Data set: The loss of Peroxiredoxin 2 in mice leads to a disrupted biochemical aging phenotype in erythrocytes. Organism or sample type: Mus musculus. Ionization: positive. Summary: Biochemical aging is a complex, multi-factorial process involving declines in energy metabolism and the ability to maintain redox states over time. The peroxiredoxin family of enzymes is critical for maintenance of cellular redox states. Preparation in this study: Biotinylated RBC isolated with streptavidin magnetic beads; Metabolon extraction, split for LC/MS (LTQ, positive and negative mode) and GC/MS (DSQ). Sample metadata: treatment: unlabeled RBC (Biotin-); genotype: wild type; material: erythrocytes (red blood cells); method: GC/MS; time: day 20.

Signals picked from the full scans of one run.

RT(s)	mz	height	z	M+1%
969	205.8	2.1e5	-	-
969	221.2	1.5e5	-	-
969	328.1	6.4e4	-	-
969	326.1	1.0e5	-	-
969	146.1	1.6e5	-	-
969	265.5	8.7e4	-	-
969	325.4	1.2e5	-	-
969	253.2	6.5e4	-	-
970	132.3	9.2e4	-	-
970	59.2	7.3e4	-	-
970	96.9	7.1e4	-	-
970	72.3	2.3e5	-	-
970	103.0	6.7e4	-	-
970	120.8	6.1e4	-	-
971	344.2	6.2e4	-	-
971	355.0	1.1e5	-	-
971	117.0	9.7e4	-	-
971	194.1	9.2e4	-	-
971	415.0	8.4e4	-	-
971	119.1	7.9e4	-	-
971	203.5	6.4e4	-	-
971	94.2	6.2e4	-	-
972	295.0	7.3e4	-	-
972	149.2	6.8e4	-	-
972	103.3	6.5e4	-	-
972	340.5	1.5e5	-	-
972	134.0	9.5e4	-	-
972	95.2	6.3e4	-	-
972	132.0	6.2e4	-	-
972	203.1	6.1e4	-	-
972	205.5	1.6e5	-	-
972	190.1	6.0e4	-	-
973	251.1	7.0e4	-	-
973	96.6	6.1e4	-	-
973	280.2	1.2e5	-	-
973	131.1	8.0e4	-	-
973	97.1	6.2e4	-	-
973	115.9	6.1e4	-	-
974	356.2	9.1e4	-	-
974	269.1	8.2e4	-	-
974	195.1	7.3e4	-	-
974	222.2	6.6e4	-	-
974	204.4	7.7e4	-	-
975	132.3	9.2e4	-	-
975	414.9	8.2e4	1	41
975	266.4	1.1e5	-	-
975	264.7	6.7e4	-	-
975	118.8	6.6e4	-	-
975	211.1	6.3e4	-	-
975	134.2	7.9e4	-	-
975	219.2	7.8e4	-	-
975	278.7	7.6e4	-	-
976	77.0	8.9e4	-	-
976	131.1	8.4e4	-	-
976	204.0	8.5e4	-	-
976	324.6	7.5e4	-	-
976	268.1	7.9e4	-	-
976	179.2	6.8e4	-	-
976	205.1	1.4e5	-	-
976	269.1	7.4e4	-	-
977	343.5	6.1e4	-	-
977	197.2	8.0e4	-	-
977	340.3	1.0e5	-	-
977	266.7	8.0e4	-	-
978	326.1	1.0e5	-	-
978	266.1	8.2e4	-	-
978	204.7	1.6e5	-	-
978	265.2	1.7e5	-	-
978	96.6	1.3e5	-	-
978	253.0	7.9e4	-	-
978	95.2	6.4e4	-	-
979	194.1	6.3e4	-	-
979	280.5	1.6e5	-	-
979	239.1	6.3e4	-	-
979	132.1	9.4e4	-	-
979	103.0	6.8e4	-	-
980	205.3	1.6e5	-	-
980	342.7	9.6e4	-	-
980	179.0	6.4e4	-	-
980	324.7	1.2e5	-	-
980	119.1	8.4e4	-	-
981	279.9	9.3e4	-	-
981	429.1	1.6e5	-	-
981	146.2	1.0e5	-	-
981	189.3	8.4e4	-	-
981	194.3	7.3e4	-	-
981	145.2	6.9e4	-	-
981	88.1	6.7e4	-	-
981	148.1	1.3e5	-	-
981	253.0	7.2e4	-	-
981	329.1	6.3e4	-	-
982	204.9	1.3e5	-	-
982	279.2	9.1e4	-	-
982	430.2	9.9e4	-	-
982	163.0	6.5e4	-	-
982	354.7	7.3e4	-	-
983	204.1	6.8e4	-	-
983	415.7	6.4e4	-	-
983	56.9	6.7e4	-	-
983	129.1	1.8e5	-	-
983	310.0	1.2e5	-	-
983	415.1	9.3e4	-	-
983	190.2	8.3e4	-	-
983	338.6	7.2e4	-	-
983	194.3	6.2e4	-	-
983	179.2	6.1e4	-	-
984	312.3	2.8e5	1	32
984	177.0	1.1e5	-	-
984	97.0	7.4e4	-	-
984	342.1	2.2e5	-	-
984	75.0	2.1e5	-	-
984	55.1	8.8e4	-	-
984	72.3	2.4e5	-	-
984	355.1	1.5e5	-	-
984	328.1	9.6e4	-	-
984	69.1	7.7e4	-	-
984	57.1	6.1e4	-	-
984	295.1	7.5e4	-	-
984	399.1	6.5e4	-	-
984	431.1	6.4e4	-	-
985	429.1	1.9e5	-	-
985	221.2	1.7e5	-	-
985	268.0	6.1e4	-	-
985	202.9	6.4e4	-	-
985	96.1	2.5e5	-	-
985	401.1	8.0e4	1	44
985	326.6	8.2e4	-	-
985	210.1	7.5e4	-	-
985	223.1	7.1e4	-	-
985	325.7	6.3e4	-	-
986	280.2	1.0e5	-	-
986	239.1	6.7e4	-	-
986	132.1	6.4e4	-	-
986	310.9	6.3e4	-	-
986	324.6	8.0e4	-	-
986	135.1	1.2e5	-	-
986	402.3	7.4e4	-	-
987	264.9	1.2e5	-	-
987	204.7	9.3e4	-	-
987	197.3	8.4e4	-	-
987	355.1	1.7e5	-	-
987	356.2	8.0e4	-	-
987	119.1	8.7e4	-	-
987	194.2	7.8e4	-	-
987	295.1	7.4e4	-	-
987	339.2	7.0e4	-	-
988	430.3	1.1e5	-	-
988	134.1	6.5e4	-	-
988	280.6	2.8e5	-	-
988	340.1	7.9e4	-	-
988	356.0	7.8e4	-	-
988	269.0	7.4e4	-	-
988	146.5	1.5e5	-	-
988	89.1	6.0e4	-	-
989	220.6	1.2e5	-	-
989	338.3	6.5e4	-	-
989	339.7	8.8e4	-	-
990	205.7	2.2e5	-	-
990	149.1	1.0e5	-	-
990	59.0	9.4e4	-	-
990	145.4	8.3e4	-	-
990	266.2	7.1e4	-	-
990	177.1	1.0e5	-	-
990	223.1	8.4e4	-	-
990	324.6	7.0e4	-	-
990	95.4	9.2e4	-	-
990	179.1	7.2e4	-	-
991	328.1	8.7e4	-	-
991	163.1	7.8e4	-	-
991	95.1	6.6e4	-	-
991	251.3	6.4e4	-	-
991	96.9	7.5e4	-	-
991	340.2	6.6e4	-	-
991	401.0	6.5e4	-	-
991	339.0	8.2e4	-	-
992	252.7	6.0e4	-	-
992	280.2	1.3e5	-	-
992	197.0	9.2e4	-	-
992	279.2	8.2e4	-	-
992	313.1	7.7e4	-	-
992	117.0	6.1e4	-	-
992	221.2	1.8e5	-	-
992	430.8	6.1e4	-	-
993	209.9	7.9e4	-	-
993	267.8	6.2e4	-	-
993	197.3	7.1e4	-	-
993	195.2	6.5e4	-	-
994	219.1	8.9e4	-	-
994	135.3	8.8e4	-	-
994	132.3	1.1e5	-	-
994	194.2	8.2e4	-	-
994	430.1	8.6e4	-	-
995	356.2	8.1e4	-	-
995	131.1	7.9e4	-	-
995	149.1	7.8e4	-	-
995	203.0	6.6e4	-	-
995	117.2	6.1e4	-	-
995	144.9	6.7e4	-	-
995	176.3	6.5e4	-	-
995	195.1	6.5e4	-	-
995	280.5	2.1e5	-	-
995	210.1	9.1e4	-	-
995	416.1	6.5e4	-	-
995	71.1	6.3e4	-	-
996	355.4	9.2e4	-	-
996	204.0	6.6e4	-	-
996	59.1	9.2e4	-	-
996	204.6	1.0e5	-	-
996	221.0	1.0e5	-	-
996	299.1	6.8e4	-	-
997	190.3	6.1e4	-	-
997	357.2	7.7e4	1	33
997	340.5	1.1e5	-	-
997	313.4	8.0e4	-	-
998	192.6	1.2e5	-	-
998	148.7	1.1e5	-	-
998	55.2	6.6e4	-	-
998	251.1	8.9e4	-	-
999	205.1	1.5e5	-	-
999	266.6	9.5e4	-	-
999	54.7	7.1e4	-	-
999	95.3	8.5e4	-	-
1000	95.8	1.2e5	-	-
1000	177.1	1.2e5	-	-
1000	179.1	6.3e4	-	-
1000	220.5	8.7e4	-	-
1000	96.7	8.1e4	-	-
1000	269.2	6.3e4	-	-
1000	329.1	7.4e4	1	22
1001	268.3	8.2e4	-	-
1001	325.8	6.5e4	-	-
1001	115.1	6.1e4	-	-
1001	249.1	1.4e5	-	-
1001	190.4	1.2e5	-	-
1001	149.1	1.2e5	-	-
1001	266.2	8.5e4	-	-
1001	222.2	6.6e4	-	-
1001	91.2	6.5e4	-	-
1002	133.0	2.5e5	1	17
1002	279.3	7.4e4	-	-
1002	223.2	6.4e4	-	-
1002	145.0	6.3e4	-	-
1002	205.8	2.1e5	-	-
1002	343.2	1.6e5	-	-
1002	145.5	8.1e4	-	-
1003	327.0	1.8e5	-	-
1003	415.1	1.1e5	-	-
1003	131.1	8.0e4	-	-
1003	81.2	6.9e4	-	-
1003	95.3	8.5e4	-	-
1003	219.2	6.2e4	-	-
1003	136.2	6.0e4	-	-
1004	251.2	7.2e4	-	-
1004	357.1	6.6e4	-	-
1004	117.0	6.6e4	-	-
1004	205.3	1.1e5	-	-
1004	193.3	1.7e5	-	-
1004	192.2	1.6e5	-	-
1004	204.9	1.3e5	-	-
1004	342.8	9.1e4	-	-
1004	414.8	7.9e4	-	-
1004	118.3	6.7e4	-	-
1004	196.5	6.1e4	-	-
1005	328.1	8.3e4	-	-
1005	324.3	6.8e4	-	-
1005	146.6	1.6e5	-	-
1005	117.3	7.9e4	-	-
1005	253.2	7.2e4	-	-
1005	146.0	7.2e4	-	-
1006	239.1	7.7e4	-	-
1006	417.3	8.4e4	-	-
1006	59.1	7.6e4	-	-
1006	95.8	1.8e5	-	-
1006	340.3	1.2e5	-	-
1006	177.1	1.1e5	-	-
1006	280.2	8.3e4	-	-
1006	163.0	6.9e4	-	-
1006	222.2	7.4e4	-	-
1006	129.1	6.1e4	-	-
1007	266.0	6.9e4	-	-
1007	354.9	2.0e5	-	-
1007	96.2	1.9e5	-	-
1007	96.9	8.2e4	-	-
1007	250.1	6.5e4	-	-
1007	326.0	7.8e4	-	-
1007	205.3	1.7e5	-	-
1008	145.6	9.1e4	-	-
1008	429.9	9.2e4	-	-
1008	204.3	8.4e4	-	-
1009	253.1	8.9e4	-	-
1009	132.3	8.0e4	-	-
1009	203.2	1.0e5	-	-
1009	431.1	7.1e4	-	-
1009	398.9	6.4e4	-	-
1009	72.3	2.4e5	-	-
1009	133.0	2.4e5	-	-
1009	117.2	6.4e4	-	-
1009	326.5	1.2e5	-	-
1009	103.0	8.5e4	-	-
1010	135.1	1.0e5	-	-
1010	251.1	7.5e4	-	-
1010	357.1	7.1e4	-	-
1010	401.1	6.9e4	-	-
1010	96.5	1.6e5	-	-
1010	190.3	8.7e4	-	-
1010	266.2	7.7e4	-	-
1010	265.1	1.2e5	-	-
1010	295.2	7.9e4	-	-
1010	163.1	7.9e4	-	-
1011	210.2	9.1e4	-	-
1011	325.1	1.7e5	-	-
1011	280.2	1.2e5	-	-
1011	195.1	7.5e4	-	-
1011	204.2	8.1e4	-	-
1011	105.0	6.5e4	-	-
1011	268.1	8.0e4	-	-
1011	76.9	7.3e4	-	-
1011	250.0	7.2e4	-	-
1012	165.2	6.1e4	1	19
1012	269.1	8.1e4	-	-
1012	59.1	7.9e4	-	-
1012	279.6	8.3e4	-	-
1012	96.8	7.2e4	-	-
1012	354.8	7.2e4	-	-
1012	161.2	7.0e4	-	-
1013	197.2	7.9e4	-	-
1013	401.1	6.5e4	-	-
1013	116.9	7.2e4	-	-
1013	190.4	1.6e5	-	-
1013	325.9	7.9e4	-	-
1013	294.9	6.3e4	-	-
1014	355.8	1.2e5	-	-
1014	428.7	1.0e5	-	-
1014	96.1	1.9e5	-	-
1014	221.1	1.7e5	-	-
1014	267.1	2.1e5	-	-
1014	119.0	8.8e4	-	-
1014	222.2	6.9e4	-	-
1015	193.3	2.1e5	-	-
1015	356.2	8.6e4	-	-
1015	311.1	7.3e4	-	-
1015	146.0	6.1e4	-	-
1015	429.2	1.8e5	1	41
1015	95.6	1.5e5	-	-
1015	251.1	7.2e4	-	-
1016	163.0	8.5e4	-	-
1016	78.2	6.2e4	-	-
1016	325.9	7.2e4	-	-
1016	239.2	6.4e4	-	-
1016	133.9	6.2e4	-	-
1016	77.0	6.1e4	-	-
1016	280.0	1.2e5	-	-
1016	253.1	8.4e4	-	-
1016	223.1	7.8e4	-	-
1016	339.4	7.3e4	-	-
1017	194.1	8.4e4	-	-
1017	357.1	7.7e4	-	-
1017	416.2	6.5e4	-	-
1017	399.0	7.1e4	-	-
1017	87.1	6.3e4	-	-
1017	146.0	8.7e4	-	-
1017	356.2	7.9e4	-	-
1018	326.1	9.2e4	-	-
1018	197.3	9.5e4	-	-
1018	203.0	6.5e4	-	-
1018	195.1	8.2e4	-	-
1018	135.2	7.6e4	-	-
1019	132.2	6.8e4	-	-
1019	249.0	9.6e4	-	-
1019	401.2	8.0e4	-	-
1019	77.1	7.5e4	-	-
1019	104.9	6.5e4	-	-
1019	221.4	9.3e4	-	-
1019	197.2	9.1e4	1	22
1019	204.2	6.4e4	-	-
1019	97.2	6.3e4	-	-
1020	266.1	9.2e4	-	-
1020	120.3	6.7e4	-	-
1020	415.1	9.4e4	-	-
1020	59.2	6.5e4	-	-
1020	324.2	6.4e4	-	-
1020	328.1	6.2e4	-	-
1020	55.1	6.9e4	-	-
1021	280.1	7.1e4	-	-
1021	264.9	1.9e5	-	-
1022	131.0	9.1e4	-	-
1022	103.1	7.5e4	-	-
1022	162.9	7.2e4	-	-
1022	190.2	6.8e4	-	-
1022	269.1	7.5e4	-	-
1022	204.7	9.9e4	-	-
1022	125.0	7.5e4	-	-
1022	134.1	7.0e4	-	-
1023	206.0	2.1e5	-	-
1023	204.3	8.4e4	-	-
1023	82.0	7.9e4	-	-
1023	431.0	7.6e4	-	-
1023	399.1	7.3e4	-	-
1023	219.1	9.2e4	-	-
1023	356.1	8.9e4	-	-
